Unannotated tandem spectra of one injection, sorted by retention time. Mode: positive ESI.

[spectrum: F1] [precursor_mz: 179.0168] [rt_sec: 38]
peak	m/z	intensity [%]
1	101.0039	100
2	101.1078	17
3	102.9998	31
4	116.0008	18
5	163.0314	27
6	163.1152	10
7	173.1954	13

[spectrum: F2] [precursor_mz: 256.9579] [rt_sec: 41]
peak	m/z	intensity [%]
1	102.9151	28
2	119.9330	21
3	134.9583	100
4	136.9031	20
5	142.9202	26
6	152.9728	20
7	178.9554	34
8	181.8962	22
9	183.9096	27
10	185.9260	24
11	199.0405	18
12	199.9204	28

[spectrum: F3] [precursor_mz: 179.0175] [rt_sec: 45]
peak	m/z	intensity [%]
1	101.0013	100
2	113.9670	21

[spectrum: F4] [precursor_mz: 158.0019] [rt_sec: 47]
peak	m/z	intensity [%]
1	97.9583	83
2	106.9640	54
3	108.9929	79
4	116.0062	84
5	117.0061	100
6	138.9505	97

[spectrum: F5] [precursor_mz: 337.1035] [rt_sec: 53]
peak	m/z	intensity [%]
1	101.9506	100
2	157.0568	36
3	164.9151	41
4	178.9503	32
5	179.9608	44
6	194.9065	43
7	212.9274	35
8	220.8916	15
9	253.3034	5
10	270.9173	45

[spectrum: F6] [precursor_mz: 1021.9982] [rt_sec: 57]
peak	m/z	intensity [%]
1	251.8101	4
2	510.6797	25
3	518.7217	19
4	682.6701	33
5	695.6330	25
6	795.5585	33
7	796.6591	24
8	798.3453	11
9	803.2679	53
10	805.3621	29
11	944.0030	100
12	944.0566	25
13	944.9677	38
14	945.0080	30

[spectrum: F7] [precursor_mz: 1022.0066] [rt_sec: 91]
peak	m/z	intensity [%]
1	374.9661	35
2	500.8279	28
3	597.9784	46
4	638.2674	39
5	642.9826	37
6	764.6625	23
7	770.5794	20
8	789.4844	27
9	789.8927	30
10	793.8132	26
11	830.0217	19
12	931.5902	20
13	943.9921	100
14	944.9756	24

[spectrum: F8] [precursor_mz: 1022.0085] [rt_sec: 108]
peak	m/z	intensity [%]
1	103.0626	29
2	246.9230	34
3	305.1261	41
4	384.1408	27
5	486.9182	30
6	528.5095	25
7	709.7256	27
8	762.3703	19
9	850.6373	18
10	894.9692	24
11	943.9904	100
12	944.9910	15
13	945.0428	25
14	945.5793	24

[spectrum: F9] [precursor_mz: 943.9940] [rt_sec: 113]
peak	m/z	intensity [%]
1	360.7891	44
2	630.7529	28
3	707.7332	44
4	841.6547	5
5	943.9869	100

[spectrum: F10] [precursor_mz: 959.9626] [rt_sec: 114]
peak	m/z	intensity [%]
1	132.9840	36
2	352.8219	25
3	389.1022	100
4	431.3019	14
5	598.8591	21
6	770.6948	26
7	771.6343	24
8	830.9903	13
9	883.2402	11
10	898.5968	20
11	957.9804	27

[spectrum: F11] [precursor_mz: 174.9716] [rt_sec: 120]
peak	m/z	intensity [%]
1	120.9530	42
2	156.9610	100
3	158.9529	22

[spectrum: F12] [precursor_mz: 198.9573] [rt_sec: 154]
peak	m/z	intensity [%]
1	96.0454	5
2	138.9483	37
3	156.9658	100
4	176.0095	38

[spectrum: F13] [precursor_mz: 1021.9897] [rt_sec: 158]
peak	m/z	intensity [%]
1	107.9709	100
2	446.7776	83
3	450.3438	54
4	666.7309	76
5	755.7664	44
6	786.7515	74
7	804.6439	26
8	818.0573	46
9	875.6793	76
10	882.7258	33
11	943.9917	46
12	944.9897	39
13	949.5718	39

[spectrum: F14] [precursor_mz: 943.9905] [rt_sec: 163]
peak	m/z	intensity [%]
1	320.1314	46
2	571.8248	40
3	597.6411	14
4	631.8240	32
5	664.5508	18
6	664.7048	34
7	729.6635	34
8	784.7569	29
9	791.1091	37
10	943.9962	100

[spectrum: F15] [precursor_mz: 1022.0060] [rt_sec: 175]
peak	m/z	intensity [%]
1	275.1660	32
2	276.1971	31
3	727.8403	22
4	757.6945	24
5	772.8521	22
6	775.8428	22
7	796.1591	17
8	839.5909	23
9	848.9769	18
10	917.7552	16
11	943.9780	100
12	944.9295	26
13	945.0091	19
14	1020.2374	34

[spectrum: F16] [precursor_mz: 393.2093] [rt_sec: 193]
peak	m/z	intensity [%]
1	144.0765	47
2	169.8095	5
3	219.1286	38
4	224.9325	53
5	252.9008	39
6	322.3565	33
7	393.2103	100

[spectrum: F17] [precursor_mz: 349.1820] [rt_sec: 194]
peak	m/z	intensity [%]
1	144.8829	18
2	154.0210	24
3	196.0921	21
4	266.1164	16
5	267.1499	18
6	301.8878	13
7	319.1880	29
8	349.1855	100

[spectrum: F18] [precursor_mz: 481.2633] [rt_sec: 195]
peak	m/z	intensity [%]
1	219.9164	37
2	268.8997	40
3	287.3525	24
4	329.0380	29
5	341.7698	46
6	347.9905	57
7	349.0383	61
8	351.2393	27
9	360.9442	37
10	402.7859	51
11	422.8627	13
12	474.5641	38
13	481.2625	100

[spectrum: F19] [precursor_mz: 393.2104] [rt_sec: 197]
peak	m/z	intensity [%]
1	143.0390	12
2	152.9283	12
3	166.0823	8
4	174.0607	14
5	197.9607	8
6	233.9006	10
7	234.8513	6
8	257.9392	12
9	286.9269	14
10	289.8574	12
11	295.1096	10
12	324.8986	8
13	326.3963	14
14	393.2065	100

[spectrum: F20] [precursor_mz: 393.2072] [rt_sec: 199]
peak	m/z	intensity [%]
1	106.0152	46
2	133.9867	27
3	168.9702	7
4	232.0721	37
5	267.1299	32
6	282.1797	44
7	299.9262	21
8	317.2099	27
9	360.7848	26
10	378.1137	19
11	393.2131	100

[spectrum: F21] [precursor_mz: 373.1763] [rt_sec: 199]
peak	m/z	intensity [%]
1	139.8977	65
2	158.0580	55
3	184.0778	98
4	191.0685	58
5	195.0959	60
6	206.1109	53
7	218.0840	63
8	220.0776	52
9	236.1066	52
10	260.1111	100
11	262.1373	57
12	262.9307	58
13	263.1117	59
14	298.9756	54

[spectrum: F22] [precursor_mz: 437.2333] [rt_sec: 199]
peak	m/z	intensity [%]
1	112.9598	22
2	195.0675	16
3	200.9178	13
4	225.8259	14
5	249.1042	17
6	276.0544	18
7	296.8560	16
8	307.2503	14
9	320.0699	16
10	355.1888	13
11	359.3157	13
12	366.2569	15
13	395.1484	14
14	437.2385	100

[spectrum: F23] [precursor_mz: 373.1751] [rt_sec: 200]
peak	m/z	intensity [%]
1	104.0590	62
2	116.9825	55
3	132.0767	100
4	171.0931	54
5	180.0890	59
6	204.0814	76
7	207.0933	79
8	210.0586	54
9	222.1293	59
10	224.1101	60
11	236.0721	54
12	238.0882	55
13	263.1211	55
14	305.1235	89

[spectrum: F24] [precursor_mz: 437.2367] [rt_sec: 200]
peak	m/z	intensity [%]
1	252.9830	6
2	269.1147	5
3	280.8472	4
4	306.8318	5
5	309.1161	5
6	313.9006	7
7	318.9031	5
8	355.8643	6
9	365.8304	6
10	368.1219	3
11	369.2454	7
12	381.8343	7
13	435.2213	5
14	437.2350	100

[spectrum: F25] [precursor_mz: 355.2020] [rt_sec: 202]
peak	m/z	intensity [%]
1	130.0610	69
2	151.0648	38
3	166.0813	53
4	180.0820	49
5	184.0716	44
6	194.0975	51
7	221.9305	42
8	222.1278	62
9	237.1186	44
10	238.1297	41
11	250.1243	100
12	252.1225	45
13	264.1400	77
14	281.1706	49

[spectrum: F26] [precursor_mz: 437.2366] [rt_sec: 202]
peak	m/z	intensity [%]
1	135.9845	11
2	194.0041	4
3	279.9572	16
4	301.9147	14
5	302.2987	15
6	344.1389	11
7	357.1455	3
8	360.2101	7
9	363.2801	4
10	379.1939	8
11	382.1919	13
12	425.3250	1
13	437.2389	100

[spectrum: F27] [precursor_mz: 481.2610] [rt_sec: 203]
peak	m/z	intensity [%]
1	106.9496	8
2	191.9278	12
3	194.1178	6
4	208.9983	8
5	259.9152	8
6	261.1392	8
7	332.7556	5
8	333.9875	11
9	387.8823	5
10	408.1032	7
11	410.3660	6
12	465.8237	8
13	477.2030	11
14	481.2592	100

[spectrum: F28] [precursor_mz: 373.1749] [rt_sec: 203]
peak	m/z	intensity [%]
1	138.0899	100
2	144.0836	50
3	155.0747	51
4	156.0826	53
5	159.0658	50
6	171.0938	67
7	180.1190	53
8	181.1130	57
9	185.1071	47
10	198.1232	56
11	209.0862	62
12	223.0765	50
13	234.0924	57
14	249.0947	50

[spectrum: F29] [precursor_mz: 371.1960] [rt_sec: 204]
peak	m/z	intensity [%]
1	122.0968	14
2	130.0647	33
3	156.0816	13
4	157.0858	13
5	165.0784	16
6	172.0763	17
7	173.0791	13
8	180.1008	100
9	181.1002	18
10	184.0740	19
11	198.1161	15
12	226.0874	13
13	262.1257	14
14	279.1492	18

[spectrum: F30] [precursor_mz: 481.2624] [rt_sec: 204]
peak	m/z	intensity [%]
1	102.0929	20
2	129.0973	15
3	186.9205	20
4	218.1428	16
5	308.8748	16
6	316.0732	14
7	345.0187	13
8	369.0467	17
9	374.0340	27
10	377.1894	21
11	411.8110	21
12	422.0685	17
13	427.3845	18
14	481.2626	100

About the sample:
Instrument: maXis
Run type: standard
Method: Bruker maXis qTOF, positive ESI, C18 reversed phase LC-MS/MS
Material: natural product library compound MLS001159063
Title: NIH Natural Products Library
MassIVE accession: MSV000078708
